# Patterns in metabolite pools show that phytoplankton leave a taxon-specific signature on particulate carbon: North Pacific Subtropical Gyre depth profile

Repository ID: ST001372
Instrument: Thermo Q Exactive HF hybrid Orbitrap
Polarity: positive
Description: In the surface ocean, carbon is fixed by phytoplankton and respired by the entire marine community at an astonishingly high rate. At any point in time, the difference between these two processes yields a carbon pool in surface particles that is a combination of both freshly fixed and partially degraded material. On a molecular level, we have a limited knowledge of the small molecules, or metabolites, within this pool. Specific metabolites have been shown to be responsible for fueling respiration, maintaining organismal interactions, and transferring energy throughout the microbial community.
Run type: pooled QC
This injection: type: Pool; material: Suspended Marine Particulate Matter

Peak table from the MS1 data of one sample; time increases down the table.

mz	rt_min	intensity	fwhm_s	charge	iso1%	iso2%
295.191	9.81	4.1e4	3	-	-	-
249.185	9.81	5.5e4	6	1	22	-
291.253	9.81	5.0e4	3	-	-	-
313.235	9.81	4.8e4	3	-	-	-
299.034	9.81	3.9e4	4	-	-	-
267.196	9.82	7.6e4	5	1	18	-
91.030	9.83	4.8e4	4	-	-	-
299.258	9.83	4.2e4	4	-	-	-
123.049	9.83	3.3e5	304	-	-	-
275.201	9.83	1.2e5	5	1	19	-
109.522	9.84	4.3e5	419	-	-	-
289.180	9.85	1.2e5	3	1	19	-
91.030	9.85	5.3e4	2	-	-	-
216.095	9.85	4.4e4	15	-	-	-
199.988	9.86	3.2e5	7	-	-	-
204.139	9.86	8.6e4	3	1	18	-
188.564	9.86	9.3e4	3	-	-	-
110.519	9.86	7.8e4	386	-	-	-
216.096	9.87	6.3e4	14	-	-	-
187.127	9.88	1.2e5	21	-	-	-
123.046	9.88	5.7e4	6	-	-	-
105.045	9.88	4.6e4	86	-	-	-
200.201	9.89	6.8e4	4	-	-	-
91.030	9.90	5.5e4	5	-	-	-
111.021	9.93	2.7e5	8	-	-	-
333.206	9.93	7.6e4	4	1	24	-
178.991	9.93	6.2e4	527	-	-	-
95.050	9.93	4.0e5	2	1	6	-
127.039	9.93	3.1e5	2	-	-	-
141.047	9.93	2.8e5	2	-	-	-
199.181	9.93	2.2e5	14	1	10	-
124.040	9.93	6.7e4	2	-	-	-
96.045	9.93	6.5e4	2	-	-	-
110.060	9.93	6.5e4	2	-	-	-
123.046	9.95	5.2e4	8	-	-	-
349.199	9.95	6.6e4	3	1	20	-
277.180	9.96	2.8e5	3	1	17	-
295.191	9.96	2.8e5	3	1	16	-
372.275	9.96	1.6e5	3	1	23	-
327.217	9.96	4.8e4	3	-	-	-
195.020	9.97	6.5e4	278	-	-	-
91.030	9.97	5.6e4	5	-	-	-
157.105	9.97	3.8e4	294	-	-	-
274.036	9.97	6.4e4	5	1	18	-
110.522	9.98	4.4e5	493	-	-	-
195.994	9.99	8.6e4	517	-	-	-
127.039	10.00	2.2e5	2	-	-	-
127.051	10.00	9.4e4	3	-	-	-
145.050	10.00	6.3e4	9	-	-	-
147.031	10.00	5.4e4	300	-	-	-
209.043	10.00	4.4e4	212	-	-	-
109.023	10.01	3.2e5	457	-	-	-
315.196	10.01	3.2e5	3	1	23	-
291.196	10.02	1.0e5	3	1	18	-
273.185	10.02	5.1e4	3	-	-	-
194.118	10.03	4.4e5	702	-	-	-
614.412	10.03	5.1e4	5	1	40	-
153.994	10.04	2.6e5	452	-	-	-
401.233	10.04	2.0e5	3	1	24	-
297.646	10.04	5.4e4	3	-	-	-
373.238	10.04	4.8e4	3	1	24	-
455.241	10.04	4.7e4	2	1	32	-
279.159	10.06	1.1e5	4	1	20	-
111.021	10.06	2.7e5	7	-	-	-
333.206	10.08	4.6e4	3	1	28	-
291.193	10.09	2.7e5	3	1	19	-
275.220	10.09	2.2e5	3	1	20	14
314.269	10.09	1.5e5	3	1	18	-
195.110	10.09	1.5e5	3	2	17	-
215.623	10.09	1.3e5	3	2	25	-
364.157	10.09	6.4e4	3	1	17	-
348.185	10.09	5.2e4	3	1	28	-
91.030	10.10	5.3e4	3	-	-	-
127.039	10.11	4.2e5	2	-	-	-
141.047	10.11	2.3e5	2	-	-	-
111.044	10.11	7.6e4	2	-	-	-
123.046	10.11	5.4e4	5	-	-	-
255.232	10.11	5.0e4	5	-	-	-
111.021	10.13	2.6e5	4	-	-	-
91.030	10.13	5.8e4	3	-	-	-
349.274	10.13	4.3e4	3	1	29	-
105.045	10.14	5.1e4	27	-	-	-
123.046	10.14	4.6e4	2	-	-	-
111.021	10.15	2.4e5	2	-	-	-
259.166	10.15	6.1e4	3	-	-	-
398.227	10.16	4.8e4	3	-	-	-
382.253	10.16	4.0e4	3	-	-	-
216.095	10.16	4.4e4	18	-	-	-
291.196	10.18	6.3e4	4	-	-	-
289.217	10.18	1.4e5	3	1	18	-
214.253	10.18	8.2e4	4	1	14	-
450.286	10.18	5.9e4	3	1	25	-
355.227	10.18	5.6e4	3	1	25	-
478.317	10.18	4.3e4	3	1	27	-
370.296	10.19	2.9e5	3	1	23	-
347.220	10.19	2.2e5	3	1	21	5
331.246	10.19	8.5e4	3	1	24	-
91.030	10.19	5.2e4	2	-	-	-
223.122	10.19	4.7e4	2	-	-	-
111.021	10.20	2.5e5	4	-	-	-
147.044	10.22	4.8e4	3	-	-	-
277.180	10.23	3.7e5	3	1	18	-
221.117	10.23	8.6e4	3	1	15	-
216.096	10.24	4.6e4	16	-	-	-
91.030	10.24	5.0e4	3	-	-	-
433.259	10.25	5.8e5	3	1	27	4
415.248	10.25	6.7e4	3	1	29	-
301.217	10.26	6.1e4	3	1	27	-
399.251	10.27	2.1e5	3	1	20	-
111.021	10.28	2.4e5	2	-	-	-
95.050	10.28	9.6e4	8	-	-	-
91.030	10.28	5.4e4	3	-	-	-
199.988	10.29	2.8e5	2	-	-	-
327.251	10.29	1.6e5	3	1	19	-
322.296	10.29	1.2e5	3	1	16	-
156.991	10.29	1.0e5	9	-	-	-
297.059	10.29	9.7e4	3	1	11	21
116.053	10.29	7.1e4	4	-	-	-
305.269	10.30	1.5e5	3	1	16	-
261.243	10.30	1.2e5	3	1	16	-
311.277	10.30	7.0e4	3	1	17	-
283.225	10.30	6.6e4	3	1	16	-
267.251	10.30	5.7e4	3	-	-	-
111.021	10.31	2.4e5	2	-	-	-
123.046	10.31	4.4e4	5	-	-	-
163.076	10.32	7.8e4	4	1	14	-
349.163	10.33	1.1e5	3	1	21	-
365.136	10.33	5.0e4	3	-	-	-
199.988	10.35	2.6e5	4	-	-	-
111.021	10.35	2.3e5	5	-	-	-
301.217	10.36	8.6e4	3	1	27	-
293.212	10.36	5.0e4	5	-	-	-
150.128	10.37	7.8e4	2	-	-	-
672.454	10.38	4.0e4	5	1	37	-
151.035	10.39	3.5e5	20	1	4	12
127.039	10.39	3.4e5	2	-	-	-
95.050	10.39	2.9e5	1	-	-	-
199.988	10.39	2.7e5	9	1	5	-
141.047	10.39	2.4e5	2	-	-	-
293.175	10.39	1.9e5	2	-	-	-
271.227	10.39	1.5e5	5	1	17	-
224.012	10.39	1.3e5	28	-	-	-
96.045	10.39	6.4e4	2	-	-	-
111.044	10.39	6.3e4	2	-	-	-
110.061	10.39	5.1e4	2	-	-	-
124.040	10.39	4.8e4	2	-	-	-
183.989	10.39	4.5e4	56	-	-	-
126.055	10.39	4.1e4	2	-	-	-
152.036	10.39	3.9e4	280	-	-	-
450.286	10.39	3.9e4	3	1	24	-
415.248	10.40	5.2e4	3	1	31	-
123.046	10.40	4.3e4	3	-	-	-
91.030	10.43	6.0e4	4	-	-	-
219.175	10.44	4.2e5	4	1	15	-
145.050	10.44	6.3e4	3	-	-	-
111.044	10.44	5.0e4	2	-	-	-
115.039	10.44	4.4e4	2	-	-	-
249.185	10.45	3.9e5	3	1	16	-
364.249	10.46	5.4e4	6	1	32	-
216.095	10.46	3.8e4	15	-	-	-
111.021	10.47	2.5e5	16	-	-	-
156.991	10.49	1.0e5	33	-	-	-
123.046	10.52	4.5e4	10	-	-	-
317.212	10.53	1.7e5	3	1	20	-
94.546	10.53	5.1e4	23	-	-	-
299.201	10.53	4.6e4	3	1	22	-
199.988	10.54	2.5e5	2	1	5	-
327.078	10.55	3.2e5	3	1	19	-
341.230	10.55	4.4e4	7	1	20	-
199.988	10.56	2.5e5	2	1	5	-
91.030	10.59	5.8e4	9	-	-	-
111.021	10.62	2.4e5	5	-	-	-
216.096	10.62	4.0e4	10	-	-	-
123.046	10.64	4.7e4	2	-	-	-
163.076	10.65	5.0e5	7	1	9	-
199.988	10.65	2.6e5	19	1	7	-
343.154	10.65	1.9e5	7	1	20	-
279.159	10.66	2.9e5	6	1	16	-
365.136	10.66	2.7e5	8	1	22	-
360.181	10.66	8.2e4	6	1	22	-
388.212	10.67	1.2e5	7	1	25	-
105.034	10.67	6.7e4	7	-	-	-
91.030	10.67	5.2e4	4	-	-	-
123.046	10.67	4.8e4	8	-	-	-
348.162	10.67	4.5e4	8	-	-	-
432.886	10.69	4.0e4	4	-	-	-
730.496	10.71	5.4e4	4	1	38	-
111.021	10.71	2.4e5	6	-	-	-
216.096	10.72	4.1e4	3	-	-	-
319.285	10.73	5.5e4	3	1	23	-
336.311	10.73	4.2e4	3	-	-	-
341.267	10.74	5.8e4	3	1	26	-
475.298	10.75	5.0e4	3	1	31	-
91.030	10.76	5.9e4	10	-	-	-
275.258	10.76	4.6e4	3	1	19	-
111.021	10.79	2.2e5	2	-	-	-
111.021	10.82	2.3e5	7	-	-	-
216.096	10.83	3.8e4	8	-	-	-
123.046	10.83	4.4e4	4	-	-	-
312.677	10.84	4.5e4	233	-	-	-
